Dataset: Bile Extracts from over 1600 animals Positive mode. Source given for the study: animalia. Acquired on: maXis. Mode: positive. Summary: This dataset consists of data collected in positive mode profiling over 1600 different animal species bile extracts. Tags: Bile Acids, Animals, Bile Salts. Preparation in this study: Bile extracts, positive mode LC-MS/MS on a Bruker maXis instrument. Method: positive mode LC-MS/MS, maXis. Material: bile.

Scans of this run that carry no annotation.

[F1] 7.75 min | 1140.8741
strong (>30%): 783.567 782.564
medium (5-30%): 784.567 756.553 724.494 723.496 600.505 599.502 184.073 146.980
weak (<5%): 780.543 757.562 723.363 577.524

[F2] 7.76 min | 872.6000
strong (>30%): 872.594 814.527 813.529 690.534 689.533 184.069 146.981
medium (5-30%): 815.528 808.576 756.543 692.515 691.547 689.359 367.250

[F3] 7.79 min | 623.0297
strong (>30%): 623.031 540.006 477.990
medium (5-30%): 558.015 541.000 475.993 455.984 415.981 415.950 413.975 393.974 353.962 331.952 289.944

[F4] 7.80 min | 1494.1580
strong (>30%): 1494.158 760.588 734.572 184.074
medium (5-30%): 782.562 762.587 761.589 761.512 760.492 757.556 756.549 736.570 735.571 185.081

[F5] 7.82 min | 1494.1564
strong (>30%): 1494.156 760.581 734.572 184.073
medium (5-30%): 808.585 783.556 782.562 762.597 761.571 758.575 757.529 756.546 736.575 735.575

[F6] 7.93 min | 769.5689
strong (>30%): 184.073
medium (5-30%): 760.591 756.551 723.486 711.508 599.505 185.080 146.981
weak (<5%): 757.553 754.536 724.501 711.466 697.481 600.504

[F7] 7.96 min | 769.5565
strong (>30%): 184.073
medium (5-30%): 760.591 757.546 756.547 723.500 711.488 697.474 599.502 146.982
weak (<5%): 754.537 724.491 712.495 577.519 185.079

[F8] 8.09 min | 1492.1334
strong (>30%): 760.585 734.573 184.074
medium (5-30%): 1492.146 808.595 808.552 782.573 761.603 761.566 757.562 756.538 735.570 733.571 732.563

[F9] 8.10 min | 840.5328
strong (>30%): 184.072
medium (5-30%): 783.578 783.544 782.567 782.514 781.489 723.498 658.500 657.488 654.606 599.489 577.511 185.078 146.980

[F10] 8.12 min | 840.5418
strong (>30%): 781.509 657.507 184.072
medium (5-30%): 783.570 783.512 782.570 782.497 723.511 723.473 658.502 599.504 577.520 185.076 146.979

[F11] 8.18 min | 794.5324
strong (>30%): 612.468 611.462 184.072 146.981
medium (5-30%): 794.531 782.549 749.506 737.468 736.463 735.453 723.494 626.522 625.519 613.483

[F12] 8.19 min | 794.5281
strong (>30%): 735.456 612.466 611.464 184.071 146.982
medium (5-30%): 794.531 737.464 736.450 626.515 625.517 613.478 611.376 599.496 185.076

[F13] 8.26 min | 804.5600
strong (>30%): 625.515 184.074 146.981
medium (5-30%): 749.507 603.529 413.259 185.077
weak (<5%): 747.511 626.521 623.500 465.244 421.225 164.991 146.947

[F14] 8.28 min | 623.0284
strong (>30%): 623.031 540.009 477.993
medium (5-30%): 557.999 478.989 476.003 455.990 415.966 413.969 393.965 351.961 333.952 331.954 289.937

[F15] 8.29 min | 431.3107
strong (>30%): 431.315
medium (5-30%): 429.316 226.953 158.956
weak (<5%): 184.891

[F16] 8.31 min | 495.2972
strong (>30%): 495.299 184.076
medium (5-30%): 104.105
weak (<5%): 225.109 107.072

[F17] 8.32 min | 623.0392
strong (>30%): 623.033 540.005 477.987 475.992 455.985
medium (5-30%): 558.018 557.957 541.009 457.987 415.974 413.972 393.970 351.947 331.949

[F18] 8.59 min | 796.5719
strong (>30%): 184.072 146.982
medium (5-30%): 782.567 749.502 738.526 738.486 737.486 723.490 625.513 614.490 613.486 611.463 603.536 591.527

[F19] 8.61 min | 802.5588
strong (>30%): 184.073
medium (5-30%): 185.077 146.982
weak (<5%): 770.538 200.947 198.086 196.079

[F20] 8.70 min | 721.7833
strong (>30%): 184.073
medium (5-30%): 578.524 577.520 185.074
weak (<5%): 719.542 577.422 421.223 310.919 226.948 183.999 124.993

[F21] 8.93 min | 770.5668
strong (>30%): 184.072 146.981
medium (5-30%): 770.562 711.500 587.498 565.524 226.955 185.076
weak (<5%): 709.482 588.505 566.522 564.516 563.509 164.996

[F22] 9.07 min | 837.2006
strong (>30%): 837.199 226.950
medium (5-30%): 770.561 544.272 362.918 357.064 355.064 299.061 241.095 239.096 225.043 184.077 167.057 146.982

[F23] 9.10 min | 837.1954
strong (>30%): 837.196
medium (5-30%): 782.556 770.573 362.920 357.061 356.068 355.064 299.057 239.098 226.951 225.045 216.921 184.073 146.984

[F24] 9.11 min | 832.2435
strong (>30%): 359.027 356.069 355.074 299.058 239.093 226.949 184.073 167.054
medium (5-30%): 429.078 415.030 301.059 300.064 285.005 240.099

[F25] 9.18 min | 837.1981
strong (>30%): 837.196
medium (5-30%): 358.075 357.060 356.069 355.068 301.060 300.059 299.061 240.094 239.094 226.950 184.071 167.053 146.980

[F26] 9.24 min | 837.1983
strong (>30%): 837.196
medium (5-30%): 357.061 356.069 355.067 300.063 299.061 239.092
weak (<5%): 359.020 301.058 241.095 226.949 225.044 184.073 167.056

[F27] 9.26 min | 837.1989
strong (>30%): 837.197
medium (5-30%): 357.068 356.069 355.070 299.061 239.091 146.978
weak (<5%): 360.037 359.047 301.048 300.059 225.045 184.074 149.045

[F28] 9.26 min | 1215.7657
strong (>30%): 1215.772
medium (5-30%): 1213.778 1213.677 808.571 226.951
weak (<5%): 876.589 782.576 637.318 294.184 259.157

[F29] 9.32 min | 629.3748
strong (>30%): 629.370
medium (5-30%): 319.231 226.949 218.922
weak (<5%): 627.515 627.449 356.069 301.137 223.907 216.919 184.885 162.051 158.950 135.003

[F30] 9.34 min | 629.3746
strong (>30%): 629.370
medium (5-30%): 627.521 380.809 354.891 289.080 230.245 226.952 226.923 218.925 216.916 200.955 158.966 135.005 127.113

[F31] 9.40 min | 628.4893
strong (>30%): 561.501 560.501
medium (5-30%): 562.505
weak (<5%): 562.434 560.354 560.307 226.949 216.921 200.955 158.967

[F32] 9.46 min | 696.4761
strong (>30%): 561.505 560.505 226.951
medium (5-30%): 570.390 562.507 560.391 421.215 218.918 216.922 158.965 135.001
weak (<5%): 611.540 270.979 200.946

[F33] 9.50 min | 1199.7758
strong (>30%): 1199.780
medium (5-30%): 1197.769
weak (<5%): 1197.654 1197.539 1197.383 620.272 564.231

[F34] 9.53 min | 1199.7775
strong (>30%): 1199.778
weak (<5%): 1197.763 226.954

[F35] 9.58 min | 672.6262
strong (>30%): 672.629
medium (5-30%): 216.923
weak (<5%): 669.483 399.858 311.284 308.219 283.257 264.255 226.955 223.072 218.911 200.952 175.139 135.001

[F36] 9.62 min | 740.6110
strong (>30%): 673.627 672.624
medium (5-30%): 674.634 672.544 226.949 216.923 200.956 158.963
weak (<5%): 737.522 673.496 673.424 672.443 421.229 184.067

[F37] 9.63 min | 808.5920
strong (>30%): 673.627 672.621 146.981
medium (5-30%): 808.580 750.499 749.523 674.631 673.552 625.506 603.545 270.979 226.952 218.919 216.921

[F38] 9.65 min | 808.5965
strong (>30%): 673.625 672.625 146.981
medium (5-30%): 808.587 749.500 674.638 626.515 625.516 625.483 603.532 270.971 226.950 216.924 200.951

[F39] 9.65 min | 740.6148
strong (>30%): 673.633 672.623
medium (5-30%): 674.632 673.533 226.949 216.921
weak (<5%): 675.623 673.391 672.414 368.989 260.951 200.955 184.077 158.962

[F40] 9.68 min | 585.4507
strong (>30%): 585.445
medium (5-30%): 529.389 226.950 176.065 158.968
weak (<5%): 421.213 421.150 379.243 264.275 245.101 243.946 200.943 180.907 134.996

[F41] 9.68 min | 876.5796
strong (>30%): 226.953 158.965
medium (5-30%): 809.609 808.591 808.530 673.637 672.634 672.592 625.525 421.228 270.976 218.922 216.924 146.978

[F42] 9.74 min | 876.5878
strong (>30%): 226.951 158.964
medium (5-30%): 808.583 808.529 749.507 673.632 672.616 672.573 625.506 270.971 226.922 216.919 200.951 146.983

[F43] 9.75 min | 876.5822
strong (>30%): 226.949 158.962
medium (5-30%): 809.593 808.570 673.638 672.629 672.568 625.527 420.885 336.924 270.983 216.923 146.979 135.007

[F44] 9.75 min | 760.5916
strong (>30%): 226.952 184.073
medium (5-30%): 421.234 352.886 216.923 185.080 146.980
weak (<5%): 430.921 420.892 270.980 270.964 218.916 158.967

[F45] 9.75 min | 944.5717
strong (>30%): 226.953 158.965
medium (5-30%): 808.572 672.621 352.893 294.940 270.982 227.961 216.916
weak (<5%): 749.451 626.538 420.865 200.942 146.980

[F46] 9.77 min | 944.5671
strong (>30%): 226.950
medium (5-30%): 808.580 749.515 672.619 625.490 294.932 270.979 216.921 158.962 146.979
weak (<5%): 809.553 750.489 673.611 420.885

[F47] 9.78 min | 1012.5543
strong (>30%): 226.949
medium (5-30%): 808.579 673.624 672.609 365.125 294.938 227.946 216.920 200.953 158.964
weak (<5%): 464.907 362.905 270.977 135.007

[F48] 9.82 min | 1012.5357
strong (>30%): 226.949
medium (5-30%): 808.587 673.623 672.606 421.228 365.141 365.110 336.924 294.942 270.977 218.921 216.920 200.946 158.962

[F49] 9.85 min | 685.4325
strong (>30%): 685.432

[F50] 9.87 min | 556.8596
strong (>30%): 226.951 218.924 216.920 158.956
medium (5-30%): 554.531 554.483 422.232 422.193 421.248 421.206 321.151 316.047

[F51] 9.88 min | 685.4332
strong (>30%): 685.433

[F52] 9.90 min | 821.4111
strong (>30%): 686.435 685.435
medium (5-30%): 687.441 685.325
weak (<5%): 685.230 226.945 216.926 157.083

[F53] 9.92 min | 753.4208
strong (>30%): 686.431 685.434
medium (5-30%): 687.438 226.952 216.923 158.963 146.978
weak (<5%): 726.454 697.465 615.492 551.338 218.923 184.075 135.002

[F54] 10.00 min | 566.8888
strong (>30%): 264.266 226.951 158.965
medium (5-30%): 282.273 265.268 252.266 227.956
weak (<5%): 564.471 564.380 265.233 252.224 236.234 208.205 158.922

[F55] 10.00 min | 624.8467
strong (>30%): 622.028 226.952 216.924
medium (5-30%): 623.035 621.926 621.895 540.005 477.993 421.226 421.194 352.905 218.916 158.962 135.001

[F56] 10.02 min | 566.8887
strong (>30%): 264.269 226.948 158.964
medium (5-30%): 421.253 284.295 282.289 265.276 264.228 252.266 236.234 227.946 184.972 146.988 134.995

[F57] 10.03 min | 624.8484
strong (>30%): 622.028 226.951 216.920 158.961
medium (5-30%): 623.021 622.928 558.028 540.013 477.987 421.227 393.967 311.284 218.920 200.946

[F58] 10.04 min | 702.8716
strong (>30%): 226.950 158.964
medium (5-30%): 362.922 227.955 216.926
weak (<5%): 421.235 362.865 298.991 294.963 294.918 244.986 234.930 206.892 176.056

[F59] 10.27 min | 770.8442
strong (>30%): 226.950
medium (5-30%): 430.919 430.890 362.917 294.937 216.922 184.075 158.962 146.976
weak (<5%): 712.489 711.490 227.955 200.960 135.003

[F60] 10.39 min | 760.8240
strong (>30%): 226.950 216.921 184.071
medium (5-30%): 421.237 420.880 362.928 352.885 226.909 218.916 200.952 185.074 158.961 146.979 135.000
